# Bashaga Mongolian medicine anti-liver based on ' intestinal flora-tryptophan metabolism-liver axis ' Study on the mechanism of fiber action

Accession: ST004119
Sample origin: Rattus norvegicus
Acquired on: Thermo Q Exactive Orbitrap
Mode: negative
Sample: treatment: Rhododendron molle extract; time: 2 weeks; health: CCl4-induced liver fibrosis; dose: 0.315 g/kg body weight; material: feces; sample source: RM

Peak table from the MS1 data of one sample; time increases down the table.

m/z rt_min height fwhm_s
256.9060 0.34 3.2e4 17
187.8496 0.48 7.2e4 64
420.8137 0.70 4.1e4 58
197.9056 0.85 4.4e4 58
307.8556 0.95 2.6e5 66
116.9238 0.95 3.8e4 54
102.9474 0.99 1.3e5 66
393.7954 0.99 6.8e4 58
249.8915 1.03 5.7e4 58
134.8935 1.10 4.4e5 11
130.9820 1.10 4.1e5 13
155.8643 1.10 7.1e4 32
323.9291 1.13 1.8e5 8
200.9519 1.13 1.3e5 10
308.9052 1.13 6.9e4 10
418.8888 1.17 3.7e5 8
156.9618 1.17 2.4e5 13
459.8709 1.17 1.6e5 8
256.9638 1.17 1.2e5 10
165.9388 1.17 1.2e5 17
520.9086 1.17 1.1e5 6
231.9157 1.17 1.0e5 8
186.9726 1.17 8.7e4 17
435.8794 1.17 8.0e4 8
314.8610 1.17 7.9e4 8
322.9409 1.17 6.6e4 8
304.9082 1.20 5.8e5 13
298.8834 1.20 5.3e5 10
419.9066 1.20 5.0e5 6
389.8862 1.20 4.7e5 10
164.9629 1.20 4.3e5 8
276.9536 1.20 4.0e5 10
427.9199 1.20 3.8e5 8
230.9083 1.20 3.5e5 10
131.9832 1.20 3.5e5 10
184.9025 1.20 3.2e5 13
270.9432 1.20 3.0e5 10
148.9486 1.20 3.0e5 13
316.8937 1.20 2.9e5 8
420.9198 1.20 2.7e5 8
458.8691 1.20 2.6e5 8
412.8640 1.20 2.6e5 10
420.8886 1.20 2.5e5 8
321.8985 1.20 2.4e5 10
344.8888 1.20 2.4e5 10
293.9438 1.20 2.3e5 8
299.8841 1.20 2.1e5 8
146.9601 1.20 2.1e5 15
278.9150 1.20 2.1e5 10
322.9164 1.20 2.0e5 8
276.9137 1.20 2.0e5 17
310.9336 1.20 1.9e5 8
234.9347 1.20 1.7e5 8
147.9726 1.20 1.6e5 13
406.8762 1.20 1.5e5 8
164.9339 1.20 1.5e5 17
361.8911 1.20 1.4e5 10
414.8610 1.20 1.4e5 11
501.8506 1.20 1.3e5 13
338.8887 1.20 1.3e5 8
131.9777 1.20 1.2e5 10
294.8798 1.20 1.2e5 8
236.9318 1.20 1.2e5 11
293.9041 1.20 1.1e5 10
323.8986 1.20 1.0e5 8
216.9685 1.20 9.6e4 8
428.8391 1.20 9.4e4 15
307.9242 1.20 8.8e4 8
519.8432 1.20 8.7e4 8
405.8633 1.20 8.5e4 8
156.9074 1.20 7.7e4 10
224.8707 1.20 6.3e4 11
300.9534 1.20 6.2e4 8
102.9873 1.20 5.5e4 11
222.8735 1.20 5.5e4 13
373.0587 1.24 3.6e5 6
136.8904 1.24 2.3e5 6
426.9318 1.24 1.7e5 6
185.9029 1.24 8.2e4 10
136.9388 1.24 7.8e4 8
303.9115 1.24 6.6e4 17
247.9107 1.24 6.6e4 10
142.9824 1.24 5.8e4 10
317.9165 1.24 5.5e4 10
340.9460 1.27 5.6e5 11
173.9252 1.27 4.6e5 11
116.9196 1.27 4.1e5 11
492.8951 1.27 3.9e5 11
100.9322 1.27 3.8e5 13
327.0658 1.27 3.4e5 9
129.9351 1.27 3.1e5 13
476.9203 1.27 3.0e5 13
113.9249 1.27 1.4e5 13
356.9228 1.27 1.4e5 6
342.9431 1.27 1.4e5 13
145.9297 1.27 1.4e5 11
232.9229 1.27 1.1e5 17
291.0287 1.27 8.2e4 11
133.9224 1.27 7.7e4 15
117.9178 1.27 6.1e4 15
101.9323 1.27 4.2e4 17
160.8916 1.27 3.8e4 11
400.9091 1.31 5.6e5 6
196.9461 1.31 5.2e5 6
410.8636 1.31 5.1e5 6
190.9276 1.31 4.9e5 13
411.8793 1.31 4.5e5 6
365.8859 1.31 3.1e5 6
145.9485 1.31 2.7e5 9
349.9118 1.31 2.7e5 6
478.8505 1.31 2.7e5 6
213.0850 1.31 2.7e5 6
281.9243 1.31 2.6e5 6
244.9374 1.31 2.3e5 6
297.8988 1.31 2.2e5 9
427.8541 1.31 2.1e5 6
197.9624 1.31 2.1e5 9
508.8692 1.31 2.1e5 9
258.9158 1.31 1.9e5 9
265.9504 1.31 1.9e5 11
381.8607 1.31 1.8e5 6
449.8476 1.31 1.6e5 6
433.8738 1.31 1.6e5 13
145.0971 1.31 1.6e5 11
343.8921 1.31 1.5e5 9
426.8381 1.31 1.3e5 9
228.9691 1.31 1.2e5 15
213.9365 1.31 1.0e5 9
333.9375 1.31 9.1e4 9
486.8664 1.31 8.1e4 13
366.8687 1.31 7.5e4 9
387.8728 1.31 7.2e4 15
429.8527 1.31 5.7e4 15
194.9235 1.31 4.4e4 9
154.0611 1.34 1.9e5 13
184.9151 1.34 1.4e5 11
342.8774 1.34 1.4e5 9
192.9281 1.34 1.0e5 15
230.0270 1.34 9.3e4 11
102.9555 1.34 5.5e4 9
262.9188 1.34 5.0e4 19
142.9950 1.34 4.1e4 9
209.1401 1.38 1.2e5 11
200.9645 1.38 8.0e4 13
104.0340 1.42 5.3e5 9
162.9388 1.42 2.0e5 13
183.9124 1.42 2.0e5 6
172.9570 1.42 1.8e5 9
239.9027 1.42 1.7e5 6
154.9463 1.42 1.5e5 9
201.9054 1.42 1.0e5 13
282.0164 1.42 7.1e4 9
311.1225 1.42 6.9e4 9
217.8795 1.42 5.4e4 11
124.0061 1.45 5.8e5 13
145.0607 1.45 5.0e5 11
289.1404 1.45 2.7e5 15
233.9703 1.45 1.1e5 9
181.8966 1.45 4.8e4 15
187.9643 1.45 4.1e4 11
259.1198 1.45 3.9e4 9
231.0230 1.49 5.4e5 6
214.0480 1.49 5.1e5 13
162.8380 1.49 4.7e5 6
315.0809 1.49 4.5e5 8
160.8409 1.49 4.5e5 6
260.0345 1.49 4.4e5 13
241.0115 1.49 3.7e5 13
204.0037 1.49 3.5e5 6
219.8448 1.49 2.2e5 6
317.1464 1.49 1.4e5 13
261.9784 1.49 1.4e5 11
355.1178 1.49 1.3e5 13
214.0327 1.49 1.1e5 8
390.1516 1.49 1.0e5 15
231.0109 1.49 8.6e4 11
321.0871 1.49 6.2e4 21
253.0561 1.49 5.9e4 11
227.1144 1.49 5.5e4 25
325.1072 1.49 5.1e4 9
400.1470 1.49 4.8e4 13
259.0223 1.49 4.7e4 17
259.1045 1.49 3.7e4 11
245.9705 1.52 4.9e5 11
273.0381 1.52 4.9e5 11
346.0103 1.52 4.4e5 6
256.0495 1.52 3.7e5 11
242.0513 1.52 3.6e5 8
135.8936 1.52 3.6e5 13
306.9988 1.52 3.2e5 13
225.0610 1.52 3.1e5 13
303.9209 1.52 3.0e5 8
183.9698 1.52 2.9e5 8
333.9632 1.52 2.8e5 6
102.0547 1.52 2.4e5 8
143.0338 1.52 2.3e5 13
267.9442 1.52 2.1e5 11
237.9381 1.52 1.9e5 8
232.0465 1.52 1.8e5 6
381.1083 1.52 1.7e5 13
